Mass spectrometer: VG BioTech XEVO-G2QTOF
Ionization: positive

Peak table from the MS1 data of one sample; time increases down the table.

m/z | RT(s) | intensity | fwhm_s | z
527.394 | 537 | 2.2e2 | 3 | -
148.056 | 537 | 1.4e2 | 2 | -
297.247 | 537 | 1.5e2 | 1 | -
141.984 | 537 | 1.4e2 | 6 | -
113.016 | 537 | 3.3e2 | 3 | -
251.135 | 537 | 1.8e2 | 2 | -
110.022 | 537 | 1.7e2 | 3 | -
156.993 | 537 | 1.4e2 | 2 | -
293.211 | 538 | 3.5e2 | 2 | -
188.956 | 538 | 1.4e2 | 5 | -
184.984 | 538 | 6.2e2 | 3 | -
112.518 | 538 | 2.6e2 | 3 | -
163.037 | 538 | 1.9e2 | 2 | -
171.146 | 538 | 1.3e2 | 2 | -
532.339 | 538 | 1.3e2 | 4 | -
169.085 | 538 | 3.6e2 | 9 | -
148.063 | 538 | 2.6e2 | 1 | -
176.091 | 538 | 1.5e2 | 3 | -
494.326 | 538 | 1.8e2 | 2 | -
223.987 | 538 | 1.7e2 | 6 | -
133.062 | 538 | 1.5e2 | 2 | -
149.929 | 539 | 1.7e2 | 3 | -
147.931 | 539 | 1.3e2 | 5 | -
130.048 | 539 | 3.5e2 | 5 | -
112.520 | 539 | 2.2e2 | 1 | -
518.332 | 539 | 1.6e2 | 1 | -
186.954 | 539 | 1.3e2 | 4 | -
158.962 | 539 | 2.1e2 | 3 | -
142.125 | 539 | 2.4e2 | 6 | -
111.522 | 540 | 3.9e2 | 5 | -
297.238 | 540 | 2.4e2 | 2 | -
131.533 | 540 | 2.1e2 | 3 | -
452.248 | 540 | 1.3e2 | 2 | -
148.059 | 540 | 1.8e2 | 2 | -
520.264 | 540 | 1.3e2 | 2 | -
469.266 | 540 | 2.7e2 | 4 | -
151.033 | 540 | 1.4e2 | 1 | -
470.284 | 540 | 7.3e2 | 5 | 1
139.986 | 540 | 4.7e2 | 2 | -
417.244 | 540 | 3.8e2 | 5 | -
90.501 | 540 | 1.9e2 | 2 | -
279.227 | 540 | 1.4e2 | 2 | -
142.120 | 541 | 2.6e2 | 2 | -
182.960 | 541 | 1.4e2 | 5 | -
469.248 | 541 | 2.1e2 | 2 | -
492.230 | 541 | 1.6e2 | 2 | -
435.243 | 541 | 6.8e2 | 3 | -
491.213 | 541 | 6.4e2 | 3 | -
453.260 | 541 | 4.7e2 | 2 | -
90.505 | 541 | 4.1e2 | 8 | -
158.959 | 541 | 2.3e2 | 4 | -
547.336 | 541 | 1.5e2 | 4 | -
526.409 | 541 | 1.5e2 | 2 | -
284.911 | 541 | 1.3e2 | 4 | -
436.256 | 542 | 4.6e2 | 5 | -
417.252 | 542 | 2.0e2 | 4 | -
553.336 | 542 | 1.6e2 | 2 | -
922.538 | 542 | 1.6e2 | 5 | -
297.244 | 542 | 1.4e2 | 1 | -
140.992 | 542 | 1.4e2 | 2 | -
91.505 | 543 | 2.0e2 | 8 | -
133.061 | 543 | 1.8e2 | 4 | -
499.339 | 543 | 1.8e2 | 3 | -
410.196 | 544 | 1.4e2 | 2 | -
151.034 | 544 | 1.3e2 | 4 | -
547.347 | 544 | 4.9e2 | 2 | -
492.215 | 544 | 1.6e2 | 5 | -
190.958 | 544 | 1.4e2 | 7 | -
112.521 | 545 | 1.8e2 | 6 | -
473.361 | 545 | 1.7e2 | 6 | -
509.375 | 545 | 1.6e2 | 4 | -
156.991 | 545 | 1.4e2 | 4 | -
392.183 | 545 | 1.7e2 | 4 | -
480.279 | 545 | 1.7e2 | 5 | -
267.609 | 545 | 1.4e2 | 4 | -
224.161 | 546 | 1.5e2 | 7 | -
412.214 | 547 | 6.7e2 | 3 | -
240.099 | 547 | 5.7e2 | 4 | -
289.628 | 547 | 3.9e2 | 7 | -
337.167 | 547 | 2.7e2 | 4 | -
502.324 | 547 | 2.7e2 | 7 | -
287.638 | 547 | 2.0e2 | 4 | -
997.638 | 547 | 1.8e2 | 3 | 1
188.958 | 547 | 1.5e2 | 14 | -
548.302 | 548 | 6.5e2 | 4 | 2
279.649 | 548 | 5.7e2 | 4 | 2
523.339 | 548 | 2.7e2 | 5 | -
290.134 | 548 | 1.8e2 | 3 | -
271.659 | 549 | 5.2e2 | 4 | -
532.318 | 549 | 1.6e2 | 3 | -
412.209 | 549 | 7.1e2 | 7 | -
523.358 | 549 | 5.0e2 | 2 | -
149.929 | 549 | 2.1e2 | 4 | -
546.803 | 549 | 1.6e2 | 5 | -
173.126 | 549 | 1.4e2 | 6 | -
453.249 | 550 | 3.9e2 | 7 | -
184.075 | 550 | 3.4e2 | 6 | -
547.296 | 550 | 1.4e2 | 8 | -
286.119 | 550 | 2.3e2 | 5 | -
354.263 | 552 | 4.8e2 | 6 | -
533.340 | 552 | 2.8e2 | 5 | -
498.310 | 552 | 2.6e2 | 7 | -
279.231 | 552 | 2.6e2 | 6 | -
431.322 | 552 | 1.8e2 | 7 | -
130.045 | 552 | 1.8e2 | 9 | -
269.649 | 552 | 1.7e2 | 3 | -
262.229 | 552 | 1.6e2 | 5 | -
128.105 | 552 | 1.5e2 | 8 | -
116.071 | 552 | 1.4e2 | 7 | -
537.314 | 552 | 1.3e2 | 4 | -
497.313 | 553 | 7.8e2 | 5 | -
553.270 | 553 | 7.2e2 | 7 | 1
498.325 | 553 | 2.5e2 | 2 | -
163.039 | 553 | 2.0e2 | 6 | -
277.143 | 553 | 1.4e2 | 5 | -
269.145 | 553 | 1.3e2 | 7 | -
286.129 | 554 | 3.9e2 | 6 | 2
532.353 | 554 | 2.9e2 | 5 | -
229.142 | 554 | 2.4e2 | 3 | -
543.287 | 554 | 1.6e2 | 6 | -
431.314 | 554 | 2.5e2 | 8 | -
255.232 | 554 | 1.8e2 | 9 | -
158.962 | 554 | 2.1e2 | 8 | -
94.045 | 555 | 1.7e2 | 6 | -
147.075 | 555 | 1.4e2 | 12 | -
90.504 | 555 | 3.6e2 | 3 | -
130.049 | 556 | 3.0e2 | 5 | -
141.986 | 556 | 1.9e2 | 2 | -
156.991 | 556 | 2.3e2 | 7 | -
431.320 | 556 | 1.3e2 | 2 | -
186.980 | 556 | 2.8e2 | 14 | -
140.996 | 556 | 1.4e2 | 5 | -
506.323 | 557 | 2.9e2 | 2 | -
480.310 | 557 | 1.7e2 | 5 | -
251.138 | 558 | 2.7e2 | 9 | -
293.214 | 558 | 1.9e2 | 7 | -
135.081 | 558 | 1.7e2 | 11 | -
240.100 | 558 | 1.5e2 | 5 | -
548.305 | 558 | 1.5e2 | 3 | -
452.245 | 559 | 3.9e2 | 6 | -
506.327 | 559 | 3.1e2 | 4 | -
289.134 | 559 | 2.6e2 | 4 | -
532.331 | 559 | 2.3e2 | 5 | -
271.658 | 559 | 1.9e2 | 5 | -
491.369 | 559 | 1.3e2 | 6 | -
288.635 | 560 | 3.9e2 | 5 | -
287.627 | 560 | 1.3e2 | 5 | -
223.990 | 561 | 2.2e2 | 4 | -
289.630 | 561 | 1.9e2 | 4 | -
224.169 | 561 | 1.3e2 | 5 | -
138.055 | 561 | 1.7e2 | 6 | -
553.273 | 562 | 5.1e2 | 7 | 1
142.122 | 562 | 3.8e2 | 9 | -
286.124 | 562 | 2.1e2 | 4 | -
261.217 | 562 | 1.9e2 | 3 | -
163.042 | 562 | 1.8e2 | 2 | -
532.346 | 562 | 2.7e2 | 4 | -
132.533 | 562 | 1.6e2 | 3 | -
188.960 | 562 | 1.5e2 | 4 | -
553.283 | 563 | 5.8e2 | 6 | -
261.220 | 563 | 4.4e2 | 6 | -
131.533 | 563 | 1.8e2 | 5 | -
243.212 | 563 | 1.6e2 | 3 | -
163.041 | 563 | 1.5e2 | 4 | -
186.983 | 564 | 2.6e2 | 3 | -
277.213 | 564 | 2.1e2 | 5 | -
532.355 | 564 | 1.8e2 | 3 | -
111.521 | 564 | 4.9e2 | 18 | -
147.932 | 564 | 1.5e2 | 5 | -
195.992 | 564 | 1.5e2 | 2 | -
261.224 | 565 | 3.0e2 | 2 | -
623.246 | 565 | 2.7e2 | 3 | -
478.290 | 565 | 1.7e2 | 2 | -
199.147 | 565 | 1.4e2 | 4 | -
158.960 | 565 | 2.2e2 | 8 | -
133.063 | 565 | 1.6e2 | 3 | -
169.084 | 565 | 3.0e2 | 3 | -
217.162 | 565 | 1.9e2 | 2 | -
121.066 | 565 | 1.3e2 | 2 | -
261.209 | 565 | 1.3e2 | 2 | -
277.222 | 566 | 2.4e2 | 2 | -
532.336 | 566 | 1.7e2 | 2 | -
203.179 | 566 | 2.6e2 | 5 | -
493.391 | 566 | 1.8e2 | 2 | -
279.239 | 566 | 1.7e2 | 1 | -
102.033 | 566 | 1.5e2 | 2 | -
281.246 | 566 | 1.9e2 | 5 | -
91.503 | 567 | 2.7e2 | 7 | -
163.035 | 567 | 2.1e2 | 2 | -
195.994 | 567 | 1.3e2 | 3 | -
188.960 | 567 | 2.0e2 | 4 | -
224.162 | 567 | 1.9e2 | 2 | -
125.094 | 567 | 1.3e2 | 1 | -
113.015 | 568 | 2.9e2 | 3 | -
223.988 | 568 | 1.6e2 | 3 | -
549.362 | 568 | 1.5e2 | 5 | -
109.521 | 568 | 1.4e2 | 2 | -
431.317 | 568 | 1.8e2 | 5 | -
141.985 | 568 | 1.8e2 | 5 | -
131.533 | 568 | 1.6e2 | 4 | -
